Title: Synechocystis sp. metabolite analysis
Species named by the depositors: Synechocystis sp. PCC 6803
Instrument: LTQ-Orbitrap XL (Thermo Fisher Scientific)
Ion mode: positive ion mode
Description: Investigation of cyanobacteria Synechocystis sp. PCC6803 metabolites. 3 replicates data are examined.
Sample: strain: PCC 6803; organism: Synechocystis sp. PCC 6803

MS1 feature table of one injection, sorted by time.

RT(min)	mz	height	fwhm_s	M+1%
7.44	180.102	9.0e4	10	-
7.44	158.096	7.9e4	20	-
7.44	457.673	6.0e4	16	40
7.44	766.495	5.0e4	23	41
7.44	708.453	4.6e4	16	-
7.44	172.956	4.5e4	77	-
7.49	391.284	1.4e5	322	-
7.49	551.853	1.2e5	64	-
7.49	1151.973	6.2e4	21	-
7.49	664.426	5.0e4	10	-
7.49	1150.970	3.7e4	17	277
7.55	364.171	1.8e5	17	10
7.55	1110.638	1.2e5	24	50
7.55	346.161	7.1e4	21	-
7.55	386.153	4.6e4	21	-
7.55	215.158	3.4e4	77	-
7.61	260.149	1.0e5	17	-
7.61	780.474	8.8e4	17	-
7.61	242.139	6.4e4	23	-
7.61	490.662	5.5e4	36	-
7.67	551.351	1.7e5	206	-
7.67	1044.498	1.6e5	14	45
7.67	462.194	9.9e4	17	-
7.67	440.213	6.7e4	23	-
7.73	245.081	1.7e5	16	-
7.73	724.448	1.3e5	29	44
7.73	1030.482	1.1e5	17	56
7.73	238.191	6.4e4	13	-
7.73	245.065	6.0e4	13	-
7.73	245.089	5.8e4	10	-
7.73	1008.648	5.3e4	65	-
7.73	423.096	4.8e4	23	-
7.73	392.287	4.2e4	185	-
7.73	850.385	3.3e4	28	56
7.78	246.074	8.7e4	13	-
7.78	489.146	7.2e4	13	-
7.78	322.113	5.7e4	34	-
7.78	313.052	3.6e4	16	-
7.78	667.239	3.4e4	86	-
7.83	264.050	5.0e4	16	-
7.83	256.061	4.0e4	16	-
7.88	183.042	1.7e5	15	-
7.88	175.053	1.0e5	15	-
7.88	1006.632	5.8e4	75	49
7.88	214.033	4.9e4	46	-
7.88	491.164	3.9e4	36	-
7.88	191.028	3.6e4	12	-
7.93	413.141	1.3e5	15	-
7.93	235.176	1.0e5	21	-
7.93	235.175	6.9e4	36	-
7.93	810.442	5.8e4	82	85
7.93	376.047	5.1e4	33	-
7.93	609.299	4.1e4	15	-
7.93	609.265	3.8e4	24	-
7.93	378.023	3.8e4	27	-
7.98	821.907	2.0e5	283	-
7.98	1104.589	1.3e5	63	67
7.98	229.141	4.4e4	190	-
7.98	310.212	3.7e4	15	-
8.03	978.494	8.1e4	15	51
8.03	474.227	6.6e4	21	27
8.03	1150.970	5.6e4	21	192
8.03	946.771	4.6e4	72	79
8.03	1120.584	4.0e4	42	-
8.03	810.451	3.7e4	81	133
8.03	811.392	3.5e4	54	-
8.08	266.125	1.4e5	18	-
8.08	272.088	5.6e4	18	-
8.08	377.145	5.4e4	15	-
8.08	1231.820	3.9e4	33	-
8.13	482.664	1.4e5	18	54
8.13	1036.536	8.0e4	15	44
8.13	317.145	3.8e4	18	-
8.13	1022.626	3.6e4	82	-
8.17	411.704	3.7e4	45	-
8.23	217.082	9.1e4	18	-
8.23	570.827	7.4e4	159	-
8.23	462.227	5.8e4	24	25
8.27	271.188	1.5e5	287	-
8.27	547.935	1.1e5	154	-
8.27	780.474	1.0e5	27	37
8.27	232.170	8.5e4	351	-
8.27	415.699	7.6e4	45	-
8.27	360.140	3.4e4	15	-
8.27	194.117	3.4e4	77	-
8.32	1120.729	1.7e5	148	30
8.32	978.521	7.5e4	21	45
8.32	276.119	7.1e4	15	-
8.32	235.169	4.1e4	90	-
8.32	632.285	3.4e4	27	-
8.38	959.949	2.5e5	15	102
8.38	966.521	2.1e5	24	48
8.38	317.101	2.0e5	12	-
8.38	298.114	1.9e5	15	-
8.38	493.135	1.7e5	12	-
8.38	908.348	1.4e5	12	39
8.38	379.048	6.5e4	12	-
8.38	345.132	4.0e4	12	-
8.42	378.043	7.2e4	57	-
8.42	541.949	4.0e4	60	-
8.47	994.515	2.0e5	21	47
8.47	553.595	2.0e5	154	-
8.47	1126.622	1.1e5	57	-
8.47	548.269	9.4e4	158	-
8.47	235.175	7.5e4	33	-
8.47	1140.611	5.7e4	46	-
8.47	964.621	5.5e4	30	71
8.52	562.336	8.3e4	154	-
8.52	411.203	8.1e4	122	-
8.52	501.169	7.1e4	18	-
8.52	236.178	6.3e4	191	-
8.52	1219.309	6.3e4	72	-
8.52	962.605	4.3e4	36	-
8.52	1004.615	4.1e4	82	-
8.52	260.088	3.8e4	12	-
8.57	792.272	5.4e4	18	-
8.57	1488.728	4.3e4	24	-
8.57	752.443	3.8e4	39	46
8.62	694.437	9.1e4	30	42
8.62	738.463	8.4e4	24	38
8.62	180.102	5.9e4	18	-
8.62	775.293	5.3e4	18	-
8.62	492.205	5.2e4	18	-
8.62	242.139	5.2e4	30	-
8.62	470.223	4.3e4	21	-
8.62	1492.086	3.9e4	18	-
8.62	515.281	3.8e4	18	-
8.68	570.325	1.2e5	154	-
8.68	1480.400	1.0e5	24	256
8.68	235.185	8.7e4	52	16
8.68	1488.393	5.5e4	24	42
8.68	810.875	4.8e4	109	-
8.68	1489.064	4.0e4	12	-
8.68	1141.616	3.8e4	43	-
8.68	1492.419	3.7e4	12	-
8.68	192.055	3.5e4	52	-
8.68	378.023	3.4e4	78	-
8.68	1123.628	3.3e4	67	-
8.72	351.120	1.8e5	290	-
8.72	282.120	9.0e4	18	-
8.72	1036.526	4.3e4	21	55
8.77	994.489	1.6e5	15	51
8.77	216.049	7.9e4	120	-
8.77	1253.531	6.6e4	145	-
8.77	252.109	5.2e4	18	-
8.82	302.196	6.5e4	25	-
8.82	831.335	5.9e4	143	-
8.82	207.159	5.7e4	448	-
8.82	266.232	4.7e4	142	-
8.82	810.488	3.8e4	34	-
8.87	980.500	2.3e5	22	47
8.87	298.114	1.5e5	19	-
8.87	419.683	7.1e4	31	62
8.87	235.175	6.5e4	55	-
8.87	229.155	5.3e4	28	-
8.87	810.951	3.9e4	88	-
8.87	235.191	3.6e4	130	-
8.87	224.186	3.3e4	120	-
8.92	553.261	2.6e5	157	-
8.92	553.930	8.7e4	158	-
8.92	708.566	3.5e4	22	50
8.97	730.523	9.5e4	28	46
8.97	151.035	6.5e4	273	-
8.97	901.602	5.5e4	25	47
9.03	368.127	6.8e4	200	-
9.03	899.585	5.5e4	25	45
9.03	978.600	4.4e4	70	-
9.03	708.509	4.0e4	28	49
9.09	269.088	2.0e5	16	-
9.09	232.118	8.5e4	34	-
9.09	782.490	5.7e4	31	51
9.14	821.406	2.5e5	262	-
9.14	272.080	9.9e4	15	-
9.14	1415.785	5.6e4	12	133
9.14	994.516	5.4e4	21	-
9.19	174.051	1.9e5	15	-
9.19	476.206	1.8e5	28	20
9.19	1254.535	4.6e4	115	-
9.19	541.949	4.1e4	51	-
9.19	156.040	3.7e4	15	-
9.24	485.262	1.6e5	21	18
9.24	810.884	4.5e4	88	-
9.24	252.217	3.8e4	264	-
9.24	208.154	3.5e4	18	-
9.29	415.448	1.7e5	152	-
9.29	982.479	5.9e4	15	40
9.29	562.837	5.9e4	159	-
9.29	294.264	5.7e4	279	-
9.29	193.049	4.2e4	151	-
9.29	196.064	4.1e4	18	-
9.29	1240.698	3.7e4	21	72
9.29	196.097	3.5e4	43	-
9.34	195.088	2.2e5	526	-
9.34	210.062	2.2e5	152	9
9.34	1149.764	3.4e4	114	-
9.39	285.083	1.3e5	15	-
9.39	654.225	8.1e4	17	30
9.39	375.115	7.4e4	15	-
9.39	535.270	5.0e4	33	-
9.39	1138.594	3.4e4	32	-
9.43	586.635	9.0e4	285	-
9.43	411.454	7.3e4	151	-
9.48	968.500	1.2e5	24	44
9.48	910.537	3.7e4	23	-
9.48	489.182	3.3e4	18	-
9.53	235.175	8.4e4	45	-
9.53	996.611	5.0e4	35	50
9.53	427.681	4.5e4	29	54
9.53	490.222	3.3e4	21	-
9.58	240.053	7.7e4	15	-
9.58	462.190	5.2e4	35	-
9.63	298.114	1.1e5	18	-
9.63	1212.667	5.9e4	18	63
9.63	1251.650	3.7e4	74	-
9.63	378.024	3.4e4	66	-
9.68	215.139	1.0e5	23	-
9.68	548.603	5.8e4	186	-
9.68	308.091	4.4e4	72	-
9.68	253.106	3.8e4	12	-
9.78	263.139	7.6e4	24	-
9.78	1080.217	6.0e4	21	-
9.78	956.543	5.1e4	21	54
9.78	396.141	4.5e4	11	-
9.78	1266.775	4.3e4	17	68
9.78	1709.970	3.9e4	115	92
9.78	205.092	3.6e4	15	-
9.78	398.157	3.5e4	18	-
9.78	554.263	3.4e4	26	-
9.83	420.180	2.3e5	24	19
9.83	166.089	1.3e5	18	-
9.83	290.086	1.0e5	15	-
9.83	843.454	8.9e4	57	59
9.83	235.186	8.8e4	66	-
9.83	876.378	8.0e4	18	37
9.83	868.490	7.6e4	18	39
9.83	364.114	7.5e4	15	-
9.83	189.074	7.1e4	15	-
9.83	810.443	5.3e4	112	42
9.83	166.091	5.1e4	15	-
9.83	810.450	5.0e4	103	45
9.83	943.963	4.9e4	12	87
9.83	810.374	4.7e4	124	-
9.83	376.048	3.6e4	63	-
9.83	302.150	3.6e4	15	-
9.83	344.254	3.6e4	27	-
9.83	166.079	3.3e4	21	-
9.87	192.055	4.2e4	54	-
9.93	1232.792	1.1e5	24	75
9.93	229.155	9.3e4	31	-
9.98	158.154	5.9e4	22	-
10.03	235.092	1.5e5	16	-
10.03	1250.647	5.8e4	62	-
10.03	257.074	4.6e4	16	-
10.03	316.223	4.0e4	22	-
10.03	1233.325	3.7e4	31	-
10.09	230.069	5.0e4	122	-
10.09	1485.730	4.5e4	22	299
10.09	235.170	4.0e4	42	-
10.09	182.067	3.7e4	28	-
10.09	380.181	3.6e4	16	-
10.09	235.190	3.4e4	103	-
10.14	180.052	2.2e5	24	-
10.14	1132.738	7.3e4	39	68
10.14	201.016	7.0e4	25	-
10.14	1226.820	4.3e4	57	78
10.14	492.201	4.0e4	16	-
10.19	160.133	1.5e5	22	-
10.19	164.074	9.4e4	19	-
10.19	495.182	5.0e4	31	-
10.24	415.197	2.0e5	150	-
10.24	1219.810	4.2e4	29	-
10.24	421.095	3.3e4	19	-
10.30	822.409	9.7e4	41	-
10.30	472.158	3.7e4	13	-
10.34	1361.762	1.1e5	68	-
10.34	1217.805	1.0e5	79	-
10.34	1284.652	9.7e4	28	68
10.34	186.076	7.5e4	14	-
10.34	245.077	5.7e4	14	-
10.34	802.341	4.2e4	62	-
10.34	616.407	4.0e4	31	-
10.34	1336.695	3.8e4	9	-
10.34	202.729	3.6e4	282	-
10.34	847.377	3.4e4	23	-
10.39	1272.689	9.0e4	26	58
10.39	1080.218	8.1e4	26	-
10.39	633.168	6.6e4	14	-
10.39	1110.666	6.5e4	182	-
10.39	1115.053	4.5e4	53	-
10.39	286.176	3.9e4	23	-
10.39	202.604	3.5e4	285	-
10.39	638.264	3.4e4	12	-
10.39	506.242	3.4e4	31	-
10.42	497.166	8.0e4	18	-
10.42	336.079	6.4e4	14	-
10.42	818.412	5.5e4	14	-
10.42	879.450	4.0e4	18	-
10.42	883.378	3.6e4	12	-
10.45	429.368	2.2e5	18	26
10.45	268.129	1.9e5	17	12
10.45	268.076	1.5e5	17	-
10.45	268.141	1.5e5	15	-
10.45	268.144	1.5e5	10	-
10.45	268.055	1.1e5	15	-
10.45	268.150	1.1e5	11	-
10.45	268.062	1.0e5	15	-
10.45	268.155	1.0e5	11	-
10.45	268.070	9.9e4	17	-
10.45	268.182	8.7e4	13	-
10.45	268.295	7.4e4	11	-
10.45	267.913	7.1e4	14	-
10.45	268.060	6.9e4	17	-
10.45	1271.678	6.9e4	53	-
10.45	268.231	6.7e4	7	-
10.45	368.029	5.5e4	14	-
10.45	268.550	5.3e4	15	-
10.45	267.595	4.4e4	13	-
10.45	625.275	4.2e4	279	-
10.45	1154.061	3.3e4	22	98
10.48	330.213	2.0e5	24	13
10.48	203.139	1.7e5	24	-
10.48	167.013	1.4e5	267	-
10.48	812.920	8.9e4	235	-
10.48	235.175	6.6e4	56	-
10.48	587.304	6.4e4	26	-
10.48	352.056	6.1e4	16	-
10.48	268.614	5.3e4	15	-
10.48	267.088	4.0e4	11	-
10.51	710.284	9.6e4	23	27
10.51	1368.793	8.3e4	20	107
10.51	1266.642	8.0e4	34	72
10.51	235.185	7.7e4	42	-
10.51	235.175	7.2e4	28	-
10.51	1360.760	7.1e4	74	-
10.51	818.914	5.2e4	22	-
10.51	352.113	5.1e4	288	-
10.51	1065.636	4.3e4	18	-
10.51	198.813	4.3e4	22	-
10.51	295.135	4.2e4	11	-
10.51	609.262	4.0e4	32	-
10.51	1123.737	3.7e4	25	-
10.51	609.257	3.5e4	153	-
10.51	1893.078	3.5e4	21	-
10.54	268.072	1.5e5	17	-
10.54	268.136	1.3e5	19	-
10.54	555.266	1.0e5	11	-
10.54	268.058	9.6e4	15	-
10.54	261.132	8.4e4	31	-
10.54	854.511	8.0e4	15	-
10.54	268.148	7.8e4	15	-
10.54	528.241	6.9e4	18	-
10.54	268.038	6.8e4	15	-
10.54	268.174	6.4e4	15	-
10.54	534.935	6.3e4	25	-
10.54	1712.955	5.9e4	30	-
10.54	564.212	5.9e4	36	-
10.54	957.978	4.6e4	13	-
10.54	641.271	3.9e4	31	-
10.54	1123.717	3.8e4	40	-
10.54	193.082	3.6e4	21	-
10.54	838.925	3.5e4	38	145
10.54	268.216	3.4e4	11	-
10.57	940.483	2.4e5	19	114
10.57	1286.668	1.9e5	59	70
10.57	948.440	1.7e5	17	46
10.57	1080.552	1.2e5	40	121
10.57	261.155	7.7e4	27	-
10.57	261.158	7.7e4	19	-
10.57	261.129	7.3e4	17	-
10.57	666.210	7.3e4	19	-
10.57	874.444	6.1e4	74	69
10.57	378.045	5.4e4	175	-
10.57	845.933	5.0e4	79	101
10.57	982.423	4.1e4	11	-
10.57	244.118	3.3e4	24	-
10.60	521.282	2.2e5	24	29
10.60	625.223	8.2e4	19	-
10.60	1361.833	7.6e4	29	97
10.60	489.194	6.1e4	9	-
10.60	152.071	5.9e4	13	-
10.60	612.290	5.6e4	292	-
10.60	869.418	5.4e4	30	77
10.60	541.948	4.1e4	27	-
10.60	891.439	3.8e4	31	-
10.63	261.139	2.0e5	23	-
10.63	262.142	1.9e5	27	11
10.63	482.234	1.2e5	16	-
10.63	1362.263	5.9e4	16	-
10.63	261.126	4.4e4	23	-
10.63	564.251	3.6e4	11	-
10.66	688.302	1.9e5	19	29
10.66	553.930	8.5e4	19	-
10.66	1232.322	5.6e4	25	-
10.66	464.206	5.5e4	36	-
10.69	1030.431	8.5e4	17	52
10.69	261.160	6.6e4	23	-
10.69	415.699	6.1e4	25	-
10.69	244.079	4.2e4	16	-
10.69	171.552	3.9e4	11	-
10.69	270.181	3.5e4	30	-
